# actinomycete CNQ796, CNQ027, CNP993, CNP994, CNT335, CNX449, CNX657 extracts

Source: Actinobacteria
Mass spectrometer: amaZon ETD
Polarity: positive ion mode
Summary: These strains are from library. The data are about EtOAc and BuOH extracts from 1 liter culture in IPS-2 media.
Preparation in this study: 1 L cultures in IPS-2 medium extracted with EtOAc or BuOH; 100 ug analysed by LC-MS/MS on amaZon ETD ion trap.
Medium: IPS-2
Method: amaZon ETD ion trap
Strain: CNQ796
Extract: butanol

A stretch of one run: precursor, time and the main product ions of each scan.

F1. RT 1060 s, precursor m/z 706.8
ion 505.3: 33
ion 507.9: 69
ion 545.5: 41
ion 546.9: 59
ion 569.6: 37
ion 571.0: 37
ion 577.4: 38
ion 592.3: 42
ion 604.1: 44
ion 621.6: 50
ion 629.5: 51
ion 631.2: 38
ion 640.4: 54
ion 648.3: 35
ion 662.4: 56
ion 663.3: 36
ion 668.6: 44
ion 669.8: 100
ion 670.5: 36
ion 672.6: 53
ion 673.3: 92
ion 680.5: 36
ion 686.9: 64
ion 687.6: 69
ion 688.4: 60
ion 696.2: 72
ion 697.9: 45
ion 698.6: 73

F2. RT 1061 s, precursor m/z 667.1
ion 339.3: 29
ion 340.2: 12
ion 341.3: 10
ion 359.0: 14
ion 429.1: 12
ion 437.1: 27
ion 475.3: 8
ion 497.3: 8
ion 552.4: 8
ion 553.3: 10
ion 554.9: 10
ion 584.6: 8
ion 612.7: 8
ion 613.7: 10
ion 622.9: 14
ion 629.4: 25
ion 630.1: 18
ion 632.2: 8
ion 647.3: 100
ion 647.7: 23
ion 648.4: 20
ion 649.6: 8
ion 650.2: 10
ion 651.0: 8
ion 653.0: 14
ion 658.1: 22
ion 659.3: 9
ion 665.4: 13

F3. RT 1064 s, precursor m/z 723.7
ion 540.7: 35
ion 543.1: 30
ion 571.3: 38
ion 610.5: 27
ion 612.8: 24
ion 614.2: 22
ion 617.5: 39
ion 635.4: 85
ion 636.5: 59
ion 636.8: 27
ion 638.4: 20
ion 647.4: 20
ion 669.4: 24
ion 670.2: 21
ion 675.8: 22
ion 679.3: 20
ion 683.9: 31
ion 685.9: 22
ion 687.4: 21
ion 688.4: 25
ion 689.4: 42
ion 703.6: 25
ion 704.4: 33
ion 705.6: 100
ion 705.8: 51
ion 706.5: 48
ion 707.5: 46
ion 711.3: 25

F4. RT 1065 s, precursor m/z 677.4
ion 309.3: 25
ion 338.4: 54
ion 400.6: 26
ion 415.4: 24
ion 514.3: 26
ion 515.3: 20
ion 516.4: 24
ion 562.6: 21
ion 589.3: 19
ion 607.6: 17
ion 616.2: 26
ion 618.5: 38
ion 629.4: 34
ion 634.5: 23
ion 641.5: 31
ion 642.7: 31
ion 643.3: 40
ion 653.7: 29
ion 657.4: 27
ion 657.7: 19
ion 658.3: 100
ion 658.7: 32
ion 659.7: 76
ion 660.3: 27
ion 661.3: 27
ion 666.3: 39
ion 666.9: 19
ion 667.5: 51

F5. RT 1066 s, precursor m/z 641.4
ion 248.3: 32
ion 413.2: 37
ion 425.1: 55
ion 497.1: 35
ion 522.4: 32
ion 548.4: 54
ion 552.4: 46
ion 562.1: 38
ion 578.2: 38
ion 579.4: 51
ion 581.4: 41
ion 582.1: 59
ion 584.1: 44
ion 590.5: 40
ion 593.4: 36
ion 599.0: 44
ion 603.4: 39
ion 604.2: 36
ion 611.3: 47
ion 621.4: 79
ion 622.2: 100
ion 623.3: 63
ion 624.5: 89
ion 625.2: 34
ion 630.6: 46
ion 631.9: 38
ion 633.3: 96
ion 639.4: 81

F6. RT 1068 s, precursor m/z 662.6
ion 296.3: 6
ion 314.2: 17
ion 318.2: 8
ion 437.2: 5
ion 443.3: 5
ion 461.3: 23
ion 495.3: 14
ion 496.3: 4
ion 501.3: 9
ion 502.3: 4
ion 519.3: 4
ion 551.3: 20
ion 552.3: 6
ion 601.4: 5
ion 607.4: 16
ion 608.4: 4
ion 626.4: 73
ion 626.7: 7
ion 627.4: 33
ion 627.6: 5
ion 644.4: 100
ion 644.6: 16
ion 645.3: 33
ion 646.3: 8

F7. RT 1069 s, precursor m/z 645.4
ion 448.5: 41
ion 451.8: 46
ion 483.2: 100
ion 507.0: 35
ion 524.9: 38
ion 531.3: 69
ion 546.2: 37
ion 590.0: 83
ion 593.9: 98
ion 600.2: 38
ion 603.3: 54
ion 603.8: 40
ion 607.3: 36
ion 607.8: 72
ion 608.9: 34
ion 611.6: 66
ion 614.3: 42
ion 623.4: 36
ion 625.6: 58
ion 626.3: 92
ion 627.3: 71
ion 628.3: 61
ion 629.4: 86
ion 631.4: 43
ion 633.6: 49
ion 634.7: 46
ion 637.0: 55
ion 637.6: 60

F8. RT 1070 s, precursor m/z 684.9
ion 485.3: 6
ion 569.3: 5
ion 610.5: 5
ion 641.4: 100
ion 641.6: 14
ion 642.3: 39
ion 642.6: 4
ion 643.3: 6
ion 665.5: 6

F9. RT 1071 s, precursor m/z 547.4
ion 366.4: 50
ion 430.9: 42
ion 432.7: 37
ion 443.6: 44
ion 445.1: 49
ion 451.0: 42
ion 459.3: 34
ion 465.1: 47
ion 486.2: 33
ion 488.1: 40
ion 491.2: 53
ion 500.8: 32
ion 504.6: 32
ion 510.0: 72
ion 510.3: 38
ion 524.2: 33
ion 525.3: 41
ion 526.8: 33
ion 527.7: 100
ion 528.2: 84
ion 528.8: 60
ion 529.2: 51
ion 529.8: 42
ion 531.2: 63
ion 531.9: 43
ion 534.4: 38
ion 537.3: 33
ion 539.1: 31

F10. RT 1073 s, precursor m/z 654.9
ion 328.4: 34
ion 437.1: 24
ion 466.3: 24
ion 488.3: 24
ion 519.2: 26
ion 520.3: 28
ion 530.3: 35
ion 541.6: 23
ion 560.3: 31
ion 563.2: 23
ion 570.8: 30
ion 585.8: 23
ion 610.2: 34
ion 613.0: 39
ion 615.5: 35
ion 617.2: 26
ion 618.2: 44
ion 618.9: 28
ion 620.5: 48
ion 621.1: 26
ion 631.0: 74
ion 635.4: 100
ion 636.3: 92
ion 637.4: 58
ion 640.1: 85
ion 642.6: 27
ion 644.3: 53
ion 645.1: 58

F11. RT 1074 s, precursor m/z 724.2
ion 266.1: 20
ion 398.0: 16
ion 430.3: 18
ion 504.2: 23
ion 519.1: 16
ion 561.1: 17
ion 590.4: 18
ion 615.3: 19
ion 635.4: 16
ion 636.4: 59
ion 664.9: 16
ion 668.5: 22
ion 674.1: 16
ion 679.0: 20
ion 679.4: 17
ion 685.8: 23
ion 686.8: 21
ion 687.7: 42
ion 689.5: 42
ion 704.4: 22
ion 705.3: 46
ion 706.4: 58
ion 706.7: 19
ion 707.5: 100
ion 707.9: 23
ion 708.6: 27
ion 708.8: 16
ion 716.0: 32

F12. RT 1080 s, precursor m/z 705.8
ion 438.4: 23
ion 468.3: 26
ion 516.4: 34
ion 542.1: 26
ion 545.4: 31
ion 561.8: 38
ion 567.4: 23
ion 574.1: 24
ion 577.1: 23
ion 581.1: 24
ion 586.2: 23
ion 620.9: 27
ion 631.0: 26
ion 644.1: 33
ion 658.1: 26
ion 669.2: 45
ion 669.7: 36
ion 670.7: 33
ion 671.4: 25
ion 672.7: 100
ion 678.1: 29
ion 686.7: 72
ion 687.4: 34
ion 688.4: 87
ion 689.3: 58
ion 691.8: 25
ion 694.9: 25
ion 695.8: 78

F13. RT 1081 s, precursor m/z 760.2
ion 345.1: 24
ion 358.1: 24
ion 429.1: 29
ion 435.1: 29
ion 497.3: 30
ion 527.6: 24
ion 619.5: 24
ion 638.4: 46
ion 661.3: 35
ion 668.5: 23
ion 675.4: 30
ion 676.5: 52
ion 679.4: 40
ion 686.4: 24
ion 688.4: 42
ion 689.9: 24
ion 693.3: 42
ion 698.9: 23
ion 711.4: 28
ion 715.4: 25
ion 722.7: 35
ion 724.6: 49
ion 726.1: 29
ion 740.4: 52
ion 741.4: 59
ion 742.6: 50
ion 743.4: 30
ion 744.3: 100

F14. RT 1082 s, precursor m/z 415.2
ion 191.4: 15
ion 199.3: 23
ion 283.2: 16
ion 295.1: 19
ion 306.4: 12
ion 315.1: 13
ion 316.2: 14
ion 343.3: 21
ion 349.3: 14
ion 354.5: 18
ion 369.7: 18
ion 371.2: 14
ion 379.3: 16
ion 381.1: 18
ion 381.6: 22
ion 382.6: 16
ion 393.8: 15
ion 395.4: 54
ion 395.8: 14
ion 396.4: 69
ion 397.3: 100
ion 397.5: 13
ion 398.2: 14
ion 398.6: 13
ion 399.2: 54
ion 399.4: 12
ion 400.6: 18
ion 408.2: 17

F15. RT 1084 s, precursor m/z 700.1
ion 547.3: 25
ion 550.4: 25
ion 551.3: 29
ion 568.4: 32
ion 569.4: 26
ion 572.1: 26
ion 584.9: 24
ion 586.3: 24
ion 600.4: 26
ion 627.5: 25
ion 637.3: 22
ion 646.3: 23
ion 657.2: 100
ion 662.0: 26
ion 662.5: 60
ion 663.8: 23
ion 664.4: 41
ion 666.3: 37
ion 672.6: 55
ion 673.6: 40
ion 678.3: 23
ion 679.5: 24
ion 681.2: 36
ion 682.4: 86
ion 683.4: 31
ion 684.3: 39
ion 688.1: 36
ion 689.0: 57

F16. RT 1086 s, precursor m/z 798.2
ion 515.8: 26
ion 538.3: 28
ion 644.3: 38
ion 645.0: 30
ion 645.9: 68
ion 662.5: 34
ion 682.8: 55
ion 686.3: 29
ion 689.1: 32
ion 693.5: 27
ion 723.6: 29
ion 725.3: 32
ion 726.6: 27
ion 738.1: 34
ion 748.9: 31
ion 750.3: 30
ion 751.6: 31
ion 752.5: 29
ion 758.2: 36
ion 760.5: 27
ion 761.7: 30
ion 762.3: 51
ion 764.0: 81
ion 766.5: 90
ion 775.5: 33
ion 778.4: 45
ion 779.2: 59
ion 780.3: 100

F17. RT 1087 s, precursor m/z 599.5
ion 175.3: 50
ion 221.3: 71
ion 341.2: 52
ion 367.2: 44
ion 467.2: 54
ion 468.8: 55
ion 469.3: 73
ion 482.8: 43
ion 501.9: 48
ion 508.9: 39
ion 518.3: 39
ion 520.5: 38
ion 523.0: 46
ion 543.9: 36
ion 557.1: 52
ion 558.7: 57
ion 565.0: 43
ion 576.0: 57
ion 576.7: 68
ion 578.0: 41
ion 579.5: 53
ion 580.8: 54
ion 581.5: 62
ion 582.3: 76
ion 583.2: 85
ion 583.6: 56
ion 589.5: 100
ion 591.7: 43

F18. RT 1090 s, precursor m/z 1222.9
ion 716.0: 3
ion 878.1: 14
ion 879.0: 2
ion 1040.1: 31
ion 1040.3: 6
ion 1041.1: 3
ion 1222.9: 100
ion 1223.2: 40

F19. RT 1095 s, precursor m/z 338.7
ion 137.4: 6
ion 163.4: 4
ion 191.3: 5
ion 207.3: 6
ion 220.3: 4
ion 233.3: 9
ion 269.2: 4
ion 282.3: 4
ion 296.3: 4
ion 298.3: 4
ion 298.9: 5
ion 302.2: 5
ion 303.4: 100
ion 303.6: 11
ion 304.4: 22
ion 305.4: 6
ion 316.9: 4
ion 319.1: 17
ion 320.3: 6
ion 321.4: 78
ion 321.7: 7
ion 322.4: 27
ion 322.7: 6
ion 323.5: 7
ion 325.9: 5
ion 330.6: 9

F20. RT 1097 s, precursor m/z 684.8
ion 485.2: 5
ion 569.2: 4
ion 641.3: 100
ion 641.5: 20
ion 642.3: 38
ion 642.5: 7
ion 643.4: 7
ion 647.7: 4
ion 648.5: 5
ion 649.0: 5
ion 665.4: 4
ion 675.5: 8

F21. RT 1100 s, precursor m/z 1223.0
ion 716.0: 5
ion 878.1: 13
ion 879.1: 4
ion 1040.1: 38
ion 1040.3: 6
ion 1041.2: 5
ion 1222.9: 100
ion 1223.2: 38

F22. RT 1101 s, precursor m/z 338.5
ion 163.4: 4
ion 191.3: 5
ion 195.2: 5
ion 205.4: 5
ion 268.5: 4
ion 298.8: 4
ion 303.4: 55
ion 304.3: 13
ion 321.4: 100
ion 321.6: 6
ion 322.4: 12
ion 329.3: 5

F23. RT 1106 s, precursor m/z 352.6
ion 278.3: 4
ion 329.3: 100
ion 329.6: 16
ion 330.3: 36
ion 330.7: 9
ion 332.3: 6
ion 333.3: 4
ion 335.1: 9
ion 336.1: 7

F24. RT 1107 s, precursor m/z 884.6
ion 681.3: 66
ion 683.8: 24
ion 719.3: 34
ion 724.5: 22
ion 773.0: 23
ion 793.5: 20
ion 803.4: 24
ion 805.4: 21
ion 812.6: 20
ion 817.4: 29
ion 819.1: 58
ion 825.5: 49
ion 831.5: 28
ion 838.1: 23
ion 846.0: 51
ion 846.6: 41
ion 847.2: 38
ion 848.1: 25
ion 857.0: 51
ion 860.3: 90
ion 864.5: 31
ion 865.3: 97
ion 867.4: 24
ion 868.2: 100
ion 869.9: 53
ion 873.9: 35
ion 875.3: 30
ion 877.6: 27

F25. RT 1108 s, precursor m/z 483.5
ion 213.3: 21
ion 310.3: 20
ion 354.1: 84
ion 355.2: 35
ion 364.7: 29
ion 381.1: 18
ion 391.0: 32
ion 421.0: 27
ion 425.3: 31
ion 436.0: 26
ion 437.1: 28
ion 437.7: 28
ion 440.1: 20
ion 442.2: 19
ion 446.8: 64
ion 449.2: 25
ion 450.2: 26
ion 458.1: 31
ion 459.8: 20
ion 464.1: 100
ion 464.6: 45
ion 465.2: 92
ion 465.5: 24
ion 466.3: 65
ion 467.3: 42
ion 468.9: 28
ion 472.9: 32
ion 478.0: 22

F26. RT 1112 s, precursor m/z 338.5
ion 149.4: 6
ion 153.4: 5
ion 156.4: 5
ion 163.4: 5
ion 165.5: 6
ion 171.1: 4
ion 177.3: 4
ion 191.4: 7
ion 205.3: 8
ion 212.3: 6
ion 254.2: 6
ion 268.4: 5
ion 295.1: 6
ion 303.4: 94
ion 303.7: 16
ion 304.4: 23
ion 319.2: 6
ion 320.3: 14
ion 321.4: 100
ion 321.7: 13
ion 322.4: 22
ion 329.1: 7

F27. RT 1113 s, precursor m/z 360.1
ion 177.2: 10
ion 207.2: 9
ion 227.3: 8
ion 247.2: 7
ion 274.1: 9
ion 282.0: 6
ion 283.2: 100
ion 297.4: 11
ion 301.2: 26
ion 307.4: 8
ion 313.1: 10
ion 315.1: 11
ion 318.0: 8
ion 320.1: 7
ion 320.9: 7
ion 322.5: 10
ion 323.8: 7
ion 324.4: 7
ion 327.3: 19
ion 338.5: 6
ion 340.7: 14
ion 341.2: 48
ion 342.3: 18
ion 343.0: 17
ion 343.3: 7
ion 343.8: 16
ion 344.9: 11
ion 352.0: 9

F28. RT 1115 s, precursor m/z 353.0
ion 329.4: 100
ion 329.6: 12
ion 330.4: 20
ion 331.3: 5
ion 334.3: 12
ion 336.1: 5

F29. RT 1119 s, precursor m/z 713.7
ion 417.3: 39
ion 493.0: 34
ion 510.6: 30
ion 540.1: 40
ion 560.6: 33
ion 600.3: 55
ion 609.0: 34
ion 616.3: 34
ion 618.3: 44
ion 646.4: 40
ion 657.6: 36
ion 660.6: 34
ion 668.5: 33
ion 669.1: 52
ion 672.3: 30
ion 676.6: 72
ion 677.1: 48
ion 677.7: 71
ion 678.7: 70
ion 688.0: 31
ion 690.6: 47
ion 694.3: 31
ion 696.6: 58
ion 697.2: 38
ion 700.5: 84
ion 703.3: 44
ion 703.9: 34
ion 704.4: 100

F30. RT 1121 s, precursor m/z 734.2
ion 432.8: 33
ion 467.3: 43
ion 570.1: 38
ion 585.4: 52
ion 598.2: 36
ion 602.3: 36
ion 616.4: 70
ion 618.3: 45
ion 624.5: 31
ion 638.4: 31
ion 651.6: 32
ion 657.6: 55
ion 667.4: 38
ion 682.1: 43
ion 695.9: 47
ion 696.6: 58
ion 697.2: 42
ion 697.7: 31
ion 699.3: 40
ion 707.0: 53
ion 714.4: 34
ion 714.5: 44
ion 715.1: 59
ion 716.3: 100
ion 717.5: 55
ion 718.2: 37
ion 722.4: 87
ion 726.9: 45
